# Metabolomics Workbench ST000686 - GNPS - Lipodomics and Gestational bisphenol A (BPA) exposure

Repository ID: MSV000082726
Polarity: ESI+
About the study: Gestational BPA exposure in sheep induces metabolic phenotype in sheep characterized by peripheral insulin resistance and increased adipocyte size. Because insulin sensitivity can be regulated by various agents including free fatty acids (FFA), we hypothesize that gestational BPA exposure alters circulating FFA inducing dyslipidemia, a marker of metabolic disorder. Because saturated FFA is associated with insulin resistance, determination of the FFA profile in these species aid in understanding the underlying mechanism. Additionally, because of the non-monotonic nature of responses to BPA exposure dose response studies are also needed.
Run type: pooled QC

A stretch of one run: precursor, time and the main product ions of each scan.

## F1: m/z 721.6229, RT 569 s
**Intense (> 33 %)** 721.6246
**Faint (≤ 8 %)** 580.5358	521.4568	59.0616	439.3767	451.2202	717.6060	467.4115	493.4265	465.3916	629.6339	184.0738	549.4904	661.4865	495.4399	343.0511	719.3086	577.5168

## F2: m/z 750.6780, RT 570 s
**Intense (> 33 %)** 750.6702
**Moderate (8–33 %)** 88.1121	549.4888
**Faint (≤ 8 %)** 477.3934	521.4562	493.4238	439.3804	479.4093	465.3970	467.4181	451.3742	577.5232	453.3926	563.4976	733.7335	591.5318	505.4329	535.4765	313.2680	495.4365	561.4948	533.4527	733.6016	715.5888	491.4028	387.2926	183.1745	512.5128

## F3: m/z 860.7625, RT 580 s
**Intense (> 33 %)** 549.4885
**Moderate (8–33 %)** 843.7102	575.5035
**Faint (≤ 8 %)** 577.5157	601.5151	845.6675	587.4691	573.4890	825.6993	603.5336	547.4719	184.0726	589.4842	313.2719	800.5967

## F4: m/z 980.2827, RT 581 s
**Intense (> 33 %)** 980.2788
**Moderate (8–33 %)** 921.7486	429.0884	503.1100	355.0703
**Faint (≤ 8 %)** 921.6985	281.0506	415.0372	221.0836	341.0193	822.6616	963.2537	369.1220	295.1034	299.0626	920.5952	898.6873	922.7632	147.0643	651.1422	977.1508	962.2698	239.0976	922.6839	922.7057	400.9849	225.0467	898.7123

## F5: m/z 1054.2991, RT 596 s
**Intense (> 33 %)** 1054.2996
**Moderate (8–33 %)** 355.0706
**Faint (≤ 8 %)** 429.0902	503.1056	281.0515	1037.2714	973.7126	415.0336	577.1243	221.0843	341.0172	295.0988	299.0619	900.7104	799.1772	624.5038	973.6796	359.0252

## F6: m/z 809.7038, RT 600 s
**Intense (> 33 %)** 809.7083
**Faint (≤ 8 %)** 184.0718	509.4541	563.4981	511.4619	549.4825	564.4988	533.4559	536.4664	750.5651	561.4903	550.4890	263.2399	510.4576	512.4688	626.5845	261.2206	547.4757	507.4496	534.4655	589.5176	317.2499	499.4457	578.5209	750.5108	185.0749	521.4545	575.4982

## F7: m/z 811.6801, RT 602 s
**Intense (> 33 %)** 811.6796
**Moderate (8–33 %)** 184.0729
**Faint (≤ 8 %)** 549.4877	495.4402	521.4575	577.5203	523.4726	185.0753	551.4987	557.4535	809.0590	583.4626	555.4435	752.5402	752.5941

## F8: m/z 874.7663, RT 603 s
**Intense (> 33 %)** 874.7679
**Moderate (8–33 %)** 575.5023	573.4883	857.7440	577.5087	597.4888	576.5020	599.5012	601.5070	578.5142
**Faint (≤ 8 %)** 600.4991	579.5170	571.4717	574.4889	598.4952	602.5167	261.2216	603.5218	263.2359	313.2741	853.7228	595.4634	337.2722	549.4862	773.6711	604.5338	839.7333	619.4728

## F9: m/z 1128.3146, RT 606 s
**Intense (> 33 %)** 1128.3171
**Moderate (8–33 %)** 429.0883	355.0699
**Faint (≤ 8 %)** 281.0496	503.1064	221.0838	1111.2935	341.0179	295.1037	369.1205	577.1244	415.0357	651.1485	299.0605	207.0298

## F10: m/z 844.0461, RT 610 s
**Intense (> 33 %)** 825.6923	523.4706	547.4702	545.4548	599.5098	827.7195	577.5166	571.4705	573.4875
**Moderate (8–33 %)** 184.0726	575.5134	549.4853	605.5491	586.5850	313.2733	561.5670	203.1789
**Faint (≤ 8 %)** 825.7265	269.2269	262.2563	601.5306	585.5870	569.4568	137.1305	264.2700	261.2251	237.2446	285.2422

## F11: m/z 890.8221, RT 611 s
**Intense (> 33 %)** 890.8284
**Moderate (8–33 %)** 586.5922	579.5338	264.2673	577.5162
**Faint (≤ 8 %)** 873.7560	575.5012	88.1123	603.5349	364.3558	612.6055	236.2355	872.8352	578.5179	617.5080	262.2514	873.8196	855.7521	608.4767	590.5167	608.5986	887.9512	609.4846	614.6194

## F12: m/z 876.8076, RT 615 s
**Intense (> 33 %)** 578.5152	577.5074	859.7634	579.5190	602.5131	603.5175	576.5042	601.5114	580.5286
**Moderate (8–33 %)** 575.4976	600.5053	581.5297	841.7511	604.5259	574.4925	599.5023
**Faint (≤ 8 %)** 605.5364	552.4934	597.4861	621.4893	874.8838	263.2315	573.4797	858.7483	264.2390	184.0734	262.2245	315.2782

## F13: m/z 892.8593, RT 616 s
**Intense (> 33 %)** 892.8467
**Moderate (8–33 %)** 612.6082	262.2525
**Faint (≤ 8 %)** 264.2686	577.5172	88.1119	610.5905	874.8594	612.5041	579.5262	590.5238	619.5379	605.5495	889.9673	624.4985	889.9224	636.6254	611.5005

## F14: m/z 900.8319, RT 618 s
**Intense (> 33 %)** 601.5138	603.5282	883.7695	602.5239	600.5087	605.5425
**Moderate (8–33 %)** 604.5396	599.5021	627.5277	577.5139	626.5236	578.5236	579.5270	576.5083	865.7584
**Faint (≤ 8 %)** 598.4921	575.5040	625.5213	339.2891	897.8908	340.2933	261.2213	263.2366	629.5422	596.8593	262.2246	265.2516	550.4926

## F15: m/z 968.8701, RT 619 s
**Intense (> 33 %)** 968.8641
**Moderate (8–33 %)** 88.1124
**Faint (≤ 8 %)** 577.5170	601.5192	590.5237	88.0761	599.4932

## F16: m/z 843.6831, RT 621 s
**Intense (> 33 %)** 843.6862	549.4872
**Moderate (8–33 %)** 523.4695	577.5186	264.2680	551.5046	587.5969
**Faint (≤ 8 %)** 265.2707	586.5957	521.4547	587.5035	605.5453	239.2357	601.5178	211.2039	565.5125	825.7354	561.4897	365.3595	184.0720	313.2747	825.7995	236.2346	589.5208	573.4888	123.1144	339.2839	840.9474

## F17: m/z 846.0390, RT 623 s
**Intense (> 33 %)** 573.4884	575.5052	549.4916	547.4698	601.5125	827.6971	563.5027	577.5162
**Moderate (8–33 %)** 589.5994	548.4855	551.4982	587.5978	265.2733	313.2729	829.7429	264.2660	603.5234	135.1165
**Faint (≤ 8 %)** 616.6356	245.2205	522.5168	184.0718	261.2211	844.0245	811.7107	589.5186	588.5972	549.5156

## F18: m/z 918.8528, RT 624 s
**Intense (> 33 %)** 614.8966	613.8927
**Moderate (8–33 %)** 918.8574
**Faint (≤ 8 %)** 615.8987	612.8868	614.6246	88.1125	264.2682

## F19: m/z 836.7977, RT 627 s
**Intense (> 33 %)** 563.5031	537.4872	577.5191
**Moderate (8–33 %)** 551.5027	549.4877	591.5343	565.5182
**Faint (≤ 8 %)** 535.4706	819.7430

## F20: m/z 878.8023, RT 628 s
**Intense (> 33 %)** 878.7994
**Moderate (8–33 %)** 579.5218	578.5148	604.5294	580.5283	605.5330	577.5103
**Faint (≤ 8 %)** 603.5255	581.5325	576.5068	861.7748	602.5226	575.5048	184.0722	606.5430	601.5241	599.4982	875.9639	623.4982	607.5493	553.5126

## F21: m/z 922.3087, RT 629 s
**Intense (> 33 %)** 922.3041
**Faint (≤ 8 %)** 601.5207	603.5360	599.5056	577.5195	627.5388	605.5500	633.8647	623.5154	649.5218	612.8902	634.8697	575.5063

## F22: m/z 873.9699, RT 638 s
**Intense (> 33 %)** 575.5032	601.5190	577.5175	576.5068	591.5363
**Moderate (8–33 %)** 600.5054	603.5325	870.7615	856.7488	574.4923	857.7567	599.5024	602.5219
**Faint (≤ 8 %)** 578.5230	573.4872	263.2372	871.8577	855.7692	264.2709	786.6046	617.6262	549.4862	614.5318	614.6225	339.2917	593.4798	838.7427	265.2690

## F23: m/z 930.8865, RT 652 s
**Intense (> 33 %)** 631.5673	633.5827	603.5354	601.5201
**Moderate (8–33 %)** 629.5513	913.8242	605.5507	657.5827
**Faint (≤ 8 %)** 575.5043	577.5195

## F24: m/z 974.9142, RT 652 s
**Intense (> 33 %)** 974.9148
**Moderate (8–33 %)** 873.7828	88.1123	631.5715	633.5856	603.5368	601.5221	629.5547
**Faint (≤ 8 %)** 872.7899	605.5530	657.5805	914.7606	956.6935	575.5026	602.5232	871.7694	913.8180	369.3482	972.6931	914.5967	577.5118	806.5698	339.2870	693.5798	676.6354	673.6101

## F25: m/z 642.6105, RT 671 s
**Intense (> 33 %)** 369.3542
**Moderate (8–33 %)** 642.6138
**Faint (≤ 8 %)** 201.1684	287.2750	284.2618	625.4893	161.1300	133.0823

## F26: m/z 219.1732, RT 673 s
**Intense (> 33 %)** 98.9752	219.1734	159.0317
**Moderate (8–33 %)** 203.1428	177.0420
**Faint (≤ 8 %)** 54.9883	158.9975	121.1003	116.9861	135.1154	107.0860	133.1019	56.9661	91.0541	79.0550	71.9531	93.0690	145.0993	129.0706

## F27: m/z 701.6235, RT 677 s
**Intense (> 33 %)** 701.6221
**Moderate (8–33 %)** 333.2034
**Faint (≤ 8 %)** 660.6368	563.4431	333.2755	603.5243	291.2875	369.3512

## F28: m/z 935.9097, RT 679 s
**Intense (> 33 %)** 636.6022	662.6168	578.5229	635.5976	577.5206	661.6111	634.5861
**Moderate (8–33 %)** 606.5547	633.5823	605.5519	550.4896	690.6465	664.6329	549.4891
**Faint (≤ 8 %)** 689.6443	918.8687	718.6718	663.6276	608.5673	579.5287

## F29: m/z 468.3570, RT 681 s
**Intense (> 33 %)** 468.3578
**Moderate (8–33 %)** 202.0593	425.3392
**Faint (≤ 8 %)** 188.0438	159.0412	257.1131	189.0517	244.1087	165.0915	163.1090	397.2718	453.3345	177.0875	327.1926	149.0973	190.0586	290.2578	205.1228

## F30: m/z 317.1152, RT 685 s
**Intense (> 33 %)** 317.1144	256.9635
**Faint (≤ 8 %)** 274.9743	98.9742	80.9494	214.9542	299.1947	258.9926	257.0022	88.1115	257.1063	257.2481	256.8868	196.9765	299.1617	128.9523	197.0824	154.9327	258.2499	57.0709

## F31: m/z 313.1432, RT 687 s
**Intense (> 33 %)** 149.0228	91.0542
**Moderate (8–33 %)** 313.1445	205.0838	269.0349	226.9870
**Faint (≤ 8 %)** 236.0043	105.0292	271.2261	132.8882	192.8409	121.0279	187.0293	217.1918	211.9285	65.0398	92.0956	239.0702	55.0559

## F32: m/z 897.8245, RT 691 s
**Intense (> 33 %)** 897.8279
**Faint (≤ 8 %)** 600.5134	879.8881	837.6898	575.5024	880.7477	599.4995	839.6924	602.5204	601.5162	778.6079	598.4913	823.8657

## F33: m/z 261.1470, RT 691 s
**Intense (> 33 %)** 98.9759	159.0336	140.0016
**Moderate (8–33 %)** 99.9788	141.0061	116.9841	160.0338	243.2077	242.9735	200.9244	178.0507	159.9949	140.9635	56.9718	158.0071

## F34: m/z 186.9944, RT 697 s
**Intense (> 33 %)** 104.9921	169.9654
**Moderate (8–33 %)** 127.9552	186.9922	145.0950
**Faint (≤ 8 %)** 85.9477	141.0922	145.9655	88.0209	67.9348	55.0560	144.9301	127.0816

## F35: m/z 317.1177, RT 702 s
**Intense (> 33 %)** 317.1136	256.9644
**Moderate (8–33 %)** 274.9753	299.1572
**Faint (≤ 8 %)** 98.9745	214.9563	159.0820	215.0993	256.8780	196.9747	88.1122	80.9499	275.1661	258.9854	197.0444	257.2444	190.1673	271.2099	257.0409	229.9544	128.9544	197.0809	177.0153	300.2321	107.0848	258.2511	257.0006	257.0669

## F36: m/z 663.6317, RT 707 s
**Intense (> 33 %)** 663.6282
**Moderate (8–33 %)** 607.3912	495.2644	551.3285
**Faint (≤ 8 %)** 439.2011	526.8967	543.9219	383.1385	661.5084	525.8943	603.9860	544.9044	369.3507	239.2344

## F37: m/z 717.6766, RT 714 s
**Intense (> 33 %)** 717.6765
**Faint (≤ 8 %)** 184.0726	265.2524	715.3771

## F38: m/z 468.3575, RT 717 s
**Intense (> 33 %)** 468.3580
**Moderate (8–33 %)** 202.0596	425.3391
**Faint (≤ 8 %)** 188.0436	189.0508	257.1156	159.0407	453.3387	244.1058	190.0588	451.3623	271.1327	327.1924	397.2734	257.1323	304.9720	408.2061	355.2256

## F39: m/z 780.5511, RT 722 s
**Intense (> 33 %)** 780.5533
**Moderate (8–33 %)** 721.4796	597.4859
**Faint (≤ 8 %)** 575.5037	184.0721	146.9810	744.4652	745.6211
